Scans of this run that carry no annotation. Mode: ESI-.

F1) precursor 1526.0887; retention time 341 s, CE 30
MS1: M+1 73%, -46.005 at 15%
[[96.7391,25]; [116.8574,23]; [145.1925,21]; [229.8635,24]; [230.6895,26]; [304.2543,100]; [312.4883,30]; [331.2664,28]; [644.9495,27]; [750.5405,32]; [774.5449,32]; [1417.8127,28]]

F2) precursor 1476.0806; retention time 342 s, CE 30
[[78.0840,9]; [78.9578,11]; [136.9566,9]; [138.1186,8]; [161.9237,9]; [270.9464,10]; [291.9956,11]; [304.2419,50]; [305.2490,100]; [331.2641,95]; [462.1416,10]; [724.5258,58]; [750.5432,60]; [918.4684,11]]

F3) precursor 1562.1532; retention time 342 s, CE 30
[[90.3641,14]; [140.3836,14]; [203.9792,14]; [264.0658,15]; [304.2513,69]; [331.2647,100]; [711.2591,23]; [750.5479,53]; [973.4214,15]; [1331.8708,17]]

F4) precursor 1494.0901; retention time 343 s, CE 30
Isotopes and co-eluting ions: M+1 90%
[[90.0708,11]; [139.9295,11]; [170.1205,11]; [279.2333,100]; [304.2308,45]; [305.1147,12]; [305.2464,42]; [331.2636,97]; [335.1494,14]; [435.3470,17]; [637.4669,12]; [731.0192,13]; [742.5375,46]; [750.5444,85]; [1227.3308,20]]

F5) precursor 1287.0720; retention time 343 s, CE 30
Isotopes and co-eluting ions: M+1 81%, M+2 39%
[[112.0988,13]; [158.1562,13]; [159.8830,13]; [304.2625,51]; [305.2483,30]; [321.8655,13]; [331.2642,100]; [712.2411,23]; [750.5432,88]; [914.2991,15]; [989.8306,15]]

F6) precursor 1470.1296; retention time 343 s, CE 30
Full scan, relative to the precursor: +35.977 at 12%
[[86.8743,11]; [134.0600,10]; [288.1174,10]; [304.2613,22]; [305.2481,63]; [331.2638,100]; [418.2885,10]; [703.6510,11]; [711.1751,16]; [750.5458,97]]

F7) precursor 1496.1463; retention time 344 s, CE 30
[[304.2423,64]; [305.2492,61]; [331.2647,100]; [662.2581,11]; [750.5457,39]; [796.0172,11]; [1479.6344,13]]

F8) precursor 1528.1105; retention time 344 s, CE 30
[[97.7066,25]; [98.0505,29]; [100.0912,28]; [158.0334,29]; [304.2353,59]; [305.2474,34]; [331.2641,100]; [352.6917,27]; [620.4459,28]; [706.6130,28]; [711.2263,29]; [722.1438,30]; [750.5462,29]]

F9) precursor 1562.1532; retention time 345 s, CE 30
[[87.2117,18]; [113.6565,22]; [133.7046,18]; [170.6895,20]; [209.4406,22]; [253.2336,22]; [304.2437,99]; [305.2491,100]; [370.2636,23]]

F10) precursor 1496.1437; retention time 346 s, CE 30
[[183.8084,8]; [243.7974,10]; [304.2234,16]; [304.2646,17]; [305.2484,100]; [331.2660,13]; [338.2646,8]; [342.0656,7]; [420.8405,8]; [462.2928,9]; [475.1347,8]; [593.4487,8]; [750.5450,47]]

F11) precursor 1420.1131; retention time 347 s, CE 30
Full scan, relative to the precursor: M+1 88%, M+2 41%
[[91.9084,8]; [199.2519,8]; [255.2331,100]; [304.2278,19]; [304.2671,16]; [652.2583,9]; [674.5109,47]; [711.1811,13]]

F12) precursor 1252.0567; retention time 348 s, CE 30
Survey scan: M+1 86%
[[205.8855,8]; [255.2333,100]; [281.2491,79]; [304.2214,12]; [304.2575,41]; [700.5264,62]; [711.0377,10]; [1058.1569,8]]

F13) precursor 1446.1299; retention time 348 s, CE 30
[[156.2010,11]; [161.9698,11]; [166.9616,12]; [187.2402,12]; [255.2321,94]; [281.2479,100]; [304.2462,55]; [327.1125,11]; [700.5355,78]; [711.2286,18]]

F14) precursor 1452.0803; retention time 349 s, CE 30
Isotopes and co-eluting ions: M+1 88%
[[255.2324,54]; [281.2483,100]; [303.2347,61]; [304.2597,64]; [331.8717,12]; [462.2994,17]; [464.3114,16]; [517.0878,15]; [700.5267,48]; [712.4058,19]; [750.5371,56]; [825.2385,14]; [1039.5446,13]]

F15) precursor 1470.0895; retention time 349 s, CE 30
[[185.8884,11]; [187.7899,15]; [255.2327,60]; [281.2489,89]; [283.2644,28]; [304.2495,58]; [305.2484,100]; [334.8920,12]; [700.5303,48]; [768.5533,48]]

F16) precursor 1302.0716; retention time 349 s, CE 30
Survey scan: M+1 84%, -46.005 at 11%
[[224.2393,12]; [236.8589,12]; [303.2338,100]; [304.2501,60]; [621.2059,15]; [657.4083,13]; [711.1626,17]; [750.5414,70]; [1289.4431,13]]

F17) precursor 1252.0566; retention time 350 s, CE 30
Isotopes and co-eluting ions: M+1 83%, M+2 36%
[[91.0234,2]; [255.2328,38]; [281.2485,100]; [304.2296,6]; [304.2701,4]; [418.2751,2]; [436.2848,4]; [700.5314,42]; [712.5339,3]; [839.9990,2]; [865.4424,2]; [957.5701,2]]

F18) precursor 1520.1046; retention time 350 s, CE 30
[[72.5893,11]; [101.5043,13]; [283.2636,25]; [303.2336,83]; [304.2556,61]; [305.2483,100]; [464.3159,14]; [750.5441,57]; [768.5482,25]; [1044.9374,15]; [1396.1583,18]; [1405.4579,14]]

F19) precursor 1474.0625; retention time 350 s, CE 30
[[281.2505,73]; [303.2344,38]; [304.2381,100]; [304.9250,18]; [333.9394,18]; [1122.8457,20]; [1304.6392,19]]

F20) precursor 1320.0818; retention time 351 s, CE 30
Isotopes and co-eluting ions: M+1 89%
[[93.0363,20]; [156.1331,20]; [304.2430,100]; [305.2489,77]; [469.4583,20]; [768.5502,33]; [1024.5956,22]]

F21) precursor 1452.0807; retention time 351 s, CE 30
[[78.9580,5]; [140.0107,3]; [196.0379,4]; [197.2159,3]; [247.7628,2]; [255.2321,26]; [259.2434,4]; [281.2485,85]; [303.2331,100]; [304.2332,10]; [436.2791,8]; [446.3050,8]; [464.3145,14]; [700.5291,40]; [750.5459,56]; [827.1401,2]; [1077.3370,2]; [1148.8967,2]]

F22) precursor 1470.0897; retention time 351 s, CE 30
[[255.2322,19]; [281.2487,83]; [283.2639,36]; [304.2275,25]; [304.2688,23]; [305.2480,100]; [309.1777,10]; [608.2930,11]; [700.5250,21]; [711.4499,10]; [712.8547,14]; [768.5504,52]; [786.0657,11]; [1358.4152,13]]

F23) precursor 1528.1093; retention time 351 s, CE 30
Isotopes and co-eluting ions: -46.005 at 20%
[[83.5303,24]; [118.5494,21]; [257.2801,22]; [303.2332,40]; [304.2451,100]; [329.2479,27]; [529.7040,22]; [711.2231,26]; [750.5383,25]; [776.5596,39]; [998.3034,27]; [1148.1528,27]; [1206.3429,25]; [1507.8450,28]]

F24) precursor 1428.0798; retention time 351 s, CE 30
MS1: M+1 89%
[[78.0791,9]; [255.2330,13]; [281.2495,100]; [304.2326,50]; [700.5219,16]; [712.8944,12]; [726.5449,15]]

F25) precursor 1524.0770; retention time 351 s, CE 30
[[74.8661,14]; [106.2588,15]; [124.6617,14]; [144.0584,16]; [146.9551,15]; [197.4132,17]; [211.2753,19]; [220.5464,15]; [270.6162,15]; [303.2325,100]; [304.2495,73]; [391.5258,15]; [519.2598,16]; [711.3127,21]]

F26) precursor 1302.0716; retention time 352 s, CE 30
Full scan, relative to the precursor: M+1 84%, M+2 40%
[[78.9577,6]; [114.0115,4]; [115.9561,3]; [124.9658,3]; [243.2262,4]; [249.2141,3]; [254.2558,3]; [259.2429,5]; [266.1997,4]; [303.2332,100]; [304.2303,8]; [360.2657,4]; [446.3046,6]; [464.3161,17]; [711.3118,4]; [750.5446,54]]

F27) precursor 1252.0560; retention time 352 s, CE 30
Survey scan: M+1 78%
[[255.2337,15]; [281.2461,100]; [304.2348,53]; [336.8012,12]; [700.5232,24]; [1115.1287,13]]

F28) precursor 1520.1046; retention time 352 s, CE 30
[[81.1180,8]; [89.8008,9]; [90.5686,8]; [137.3703,8]; [191.0641,8]; [283.2654,41]; [303.2318,78]; [304.2346,36]; [305.2494,100]; [617.2521,10]; [702.8474,8]; [711.2844,13]; [750.5446,37]; [768.5597,61]; [994.6769,10]; [1279.4429,11]]

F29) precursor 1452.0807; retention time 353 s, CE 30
[[78.9578,6]; [81.8732,4]; [96.0353,5]; [99.0039,5]; [153.9166,5]; [156.1182,5]; [196.0385,8]; [255.2333,26]; [281.2480,93]; [303.2334,100]; [304.2499,25]; [421.2321,5]; [436.2833,5]; [464.3171,7]; [542.7249,5]; [700.5237,34]; [750.5443,58]; [798.8800,5]; [1432.0641,5]]

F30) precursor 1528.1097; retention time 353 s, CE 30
[[74.2921,7]; [78.9578,16]; [86.4896,8]; [107.8978,8]; [303.2319,100]; [304.2522,49]; [329.2482,82]; [356.4341,9]; [415.6689,9]; [464.3177,15]; [502.9845,10]; [712.8029,14]; [750.5496,66]; [776.5598,81]]

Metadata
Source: Homo sapiens
Instrument: Thermo Q Exactive HF hybrid Orbitrap
Time: 6 days
Material: iPSC-derived cardiomyocytes
Treatment: fatty acid supplementation
Genotype: HADHA knockout
Method: reversed phase C18, negative mode
Mass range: highmz
Title: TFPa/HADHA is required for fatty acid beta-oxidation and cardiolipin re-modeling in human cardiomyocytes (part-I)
